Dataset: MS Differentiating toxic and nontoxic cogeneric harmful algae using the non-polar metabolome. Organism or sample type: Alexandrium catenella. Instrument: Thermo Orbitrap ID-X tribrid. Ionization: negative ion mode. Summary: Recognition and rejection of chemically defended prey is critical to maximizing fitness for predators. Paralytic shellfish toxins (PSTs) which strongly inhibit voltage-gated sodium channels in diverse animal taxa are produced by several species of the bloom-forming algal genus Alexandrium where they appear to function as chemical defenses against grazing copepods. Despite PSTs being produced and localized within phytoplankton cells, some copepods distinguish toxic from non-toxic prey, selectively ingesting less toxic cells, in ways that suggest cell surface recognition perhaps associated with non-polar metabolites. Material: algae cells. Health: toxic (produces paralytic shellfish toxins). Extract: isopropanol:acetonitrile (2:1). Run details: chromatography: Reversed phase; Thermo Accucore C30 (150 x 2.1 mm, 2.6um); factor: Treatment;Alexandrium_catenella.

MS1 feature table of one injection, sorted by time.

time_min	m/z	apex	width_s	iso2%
2.49	701.402	5.2e5	4	10
2.49	789.493	2.8e5	3	-
2.49	665.406	2.4e5	7	-
2.49	808.478	1.8e5	3	-
2.49	291.008	1.6e5	12	-
2.49	930.575	1.4e5	4	-
2.49	1299.638	1.2e5	4	-
2.49	872.575	1.0e5	6	-
2.49	1466.973	9.9e4	18	-
2.49	671.412	9.7e4	3	-
2.49	758.424	9.5e4	5	-
2.49	936.606	9.3e4	4	-
2.49	505.011	8.9e4	8	-
2.49	268.986	8.8e4	11	-
2.49	405.071	8.8e4	13	-
2.49	533.043	8.6e4	7	-
2.49	367.020	8.5e4	4	-
2.50	830.543	3.6e5	5	-
2.50	595.421	3.2e5	4	-
2.50	659.391	2.8e5	5	-
2.50	683.417	2.7e5	6	-
2.50	485.349	2.7e5	4	-
2.50	845.472	2.0e5	5	-
2.50	345.104	1.7e5	10	-
2.50	842.423	1.6e5	3	-
2.50	657.375	1.4e5	4	-
2.50	916.541	1.2e5	4	-
2.50	353.004	1.1e5	9	-
2.50	449.023	1.1e5	5	-
2.50	419.032	1.0e5	11	-
2.50	417.017	9.2e4	6	-
2.50	913.601	8.7e4	3	-
2.51	742.444	1.8e5	3	-
2.51	744.454	1.6e5	5	-
2.51	657.354	1.5e5	4	-
2.51	226.995	1.3e5	7	-
2.51	194.989	1.1e5	8	-
2.51	455.014	1.0e5	20	-
2.51	224.996	9.8e4	4	-
2.51	300.992	9.1e4	8	-
2.52	781.420	4.4e5	3	-
2.52	815.508	3.9e5	4	-
2.52	481.427	1.7e5	9	-
2.52	513.381	1.5e5	3	-
2.52	323.013	1.3e5	14	-
2.52	391.001	1.3e5	8	-
2.52	311.259	1.2e5	4	-
2.53	488.266	3.0e5	4	-
2.53	327.290	2.4e5	3	-
2.53	1109.170	2.0e5	3	-
2.53	709.394	1.9e5	4	-
2.53	995.193	1.6e5	3	-
2.53	855.480	1.5e5	2	-
2.53	341.004	1.3e5	10	-
2.53	355.019	1.3e5	9	-
2.53	276.992	1.3e5	7	-
2.53	387.026	1.2e5	7	-
2.53	471.312	1.2e5	3	-
2.53	683.369	1.2e5	3	-
2.53	819.503	1.0e5	3	-
2.53	569.022	9.7e4	8	-
2.53	355.321	9.4e4	5	-
2.53	473.005	9.3e4	12	-
2.53	519.027	9.2e4	8	-
2.53	337.029	9.0e4	14	-
2.53	517.310	8.6e4	2	-
2.53	176.998	8.5e4	8	-
2.54	865.509	5.1e5	3	35
2.54	772.454	4.1e5	4	-
2.54	840.442	1.6e5	3	-
2.54	834.565	1.5e5	6	-
2.54	831.503	1.4e5	3	-
2.54	487.020	1.2e5	8	-
2.54	819.491	1.1e5	6	49
2.54	521.328	1.1e5	4	-
2.54	469.030	1.1e5	10	-
2.54	917.543	9.3e4	3	-
2.55	655.442	5.1e5	3	-
2.55	876.585	5.1e5	3	-
2.55	855.595	2.0e5	4	-
2.55	1137.586	2.0e5	3	-
2.55	847.595	1.9e5	4	-
2.55	625.432	1.3e5	4	-
2.55	841.580	1.3e5	6	-
2.55	192.989	1.3e5	14	-
2.55	909.520	1.1e5	3	-
2.55	713.402	1.1e5	6	-
2.55	874.569	9.3e4	3	-
2.56	299.099	3.5e5	11	-
2.56	655.396	3.0e5	4	-
2.56	643.406	1.7e5	5	-
2.56	961.518	1.5e5	3	-
2.56	423.007	1.1e5	20	-
2.56	971.502	9.2e4	3	-
2.57	1055.533	2.2e5	4	42
2.57	327.254	1.1e5	2	-
2.57	514.282	1.0e5	2	-
2.57	789.402	9.4e4	2	-
2.57	927.577	8.6e4	2	-
2.57	479.091	8.6e4	12	-
2.57	485.433	8.3e4	5	-
2.57	895.550	5.1e5	3	35
2.57	941.556	4.2e5	3	-
2.57	836.590	3.3e5	3	-
2.57	675.424	2.7e5	4	20
2.57	684.451	1.6e5	3	-
2.57	666.495	1.4e5	5	-
2.57	525.381	1.1e5	3	-
2.57	1009.543	1.1e5	3	-
2.57	875.520	9.2e4	4	-
2.57	931.528	8.7e4	3	-
2.57	681.412	8.3e4	4	-
2.57	944.556	8.3e4	2	-
2.58	709.432	2.7e5	4	-
2.58	685.435	2.4e5	3	-
2.58	829.475	2.0e5	4	-
2.58	889.584	2.0e5	3	-
2.58	839.564	1.9e5	4	-
2.58	1044.514	1.7e5	3	-
2.58	772.558	1.7e5	3	-
2.58	299.259	1.7e5	7	-
2.58	927.498	1.6e5	5	-
2.58	1028.523	1.3e5	3	-
2.58	999.514	1.3e5	4	-
2.58	762.470	1.3e5	4	-
2.58	731.496	9.9e4	4	-
2.58	795.436	8.8e4	6	-
2.59	655.421	4.0e5	3	-
2.59	829.532	3.2e5	3	-
2.59	685.407	3.2e5	4	-
2.59	882.559	2.4e5	4	-
2.59	574.414	2.0e5	4	-
2.59	1740.042	1.9e5	3	-
2.59	928.501	1.8e5	3	-
2.59	881.574	1.5e5	3	-
2.59	721.453	1.4e5	8	-
2.59	964.928	1.4e5	3	-
2.59	1325.655	1.3e5	4	-
2.59	583.385	1.3e5	4	-
2.59	1970.023	1.1e5	3	81
2.59	972.506	8.9e4	3	-
2.59	727.418	8.8e4	6	-
2.60	757.397	4.4e5	4	40
2.60	679.383	4.2e5	4	33
2.60	641.380	3.4e5	3	-
2.60	656.425	2.7e5	2	-
2.60	508.365	2.4e5	8	-
2.60	1045.588	1.7e5	3	-
2.60	1091.578	1.6e5	2	-
2.60	600.430	1.5e5	5	-
2.60	681.458	1.4e5	5	-
2.60	828.548	1.4e5	4	-
2.60	701.427	1.3e5	3	-
2.60	982.217	1.2e5	3	-
2.60	653.381	1.2e5	4	-
2.60	671.328	1.1e5	3	-
2.60	589.305	9.2e4	2	-
2.60	499.020	9.0e4	12	-
2.60	729.462	9.0e4	4	-
2.61	475.328	5.4e5	4	-
2.61	423.385	3.7e5	3	-
2.61	767.511	3.3e5	5	-
2.61	881.509	2.9e5	6	-
2.61	767.451	1.9e5	4	-
2.61	713.421	1.7e5	4	-
2.61	703.443	1.5e5	10	-
2.61	425.400	1.1e5	3	-
2.61	853.580	9.1e4	3	-
2.61	683.427	9.0e4	3	-
2.62	1162.920	3.3e5	3	-
2.62	477.344	1.9e5	3	-
2.62	439.391	1.7e5	4	-
2.62	453.395	1.6e5	4	-
2.62	623.370	1.3e5	3	-
2.62	1212.917	1.1e5	2	-
2.62	583.038	9.8e4	3	-
2.62	984.500	9.4e4	2	-
2.63	499.322	2.6e5	3	-
2.63	1859.044	2.1e5	6	-
2.63	705.399	2.0e5	4	-
2.63	619.345	1.9e5	3	-
2.63	1009.208	1.9e5	3	-
2.63	573.355	1.4e5	3	-
2.63	453.331	1.3e5	2	-
2.63	879.493	1.2e5	3	-
2.63	913.509	1.1e5	3	-
2.63	685.490	1.0e5	9	-
2.63	463.310	9.0e4	5	-
2.64	963.534	5.3e5	3	-
2.64	375.315	5.1e5	3	-
2.64	729.178	4.4e5	2	-
2.64	761.488	1.3e5	5	-
2.64	493.427	1.0e5	4	-
2.65	992.523	2.8e5	3	-
2.65	664.479	2.3e5	3	-
2.65	1014.535	2.1e5	4	-
2.66	966.918	1.5e5	4	-
2.66	984.260	1.3e5	4	-
2.67	667.479	4.7e5	6	-
2.67	1327.671	1.5e5	4	-
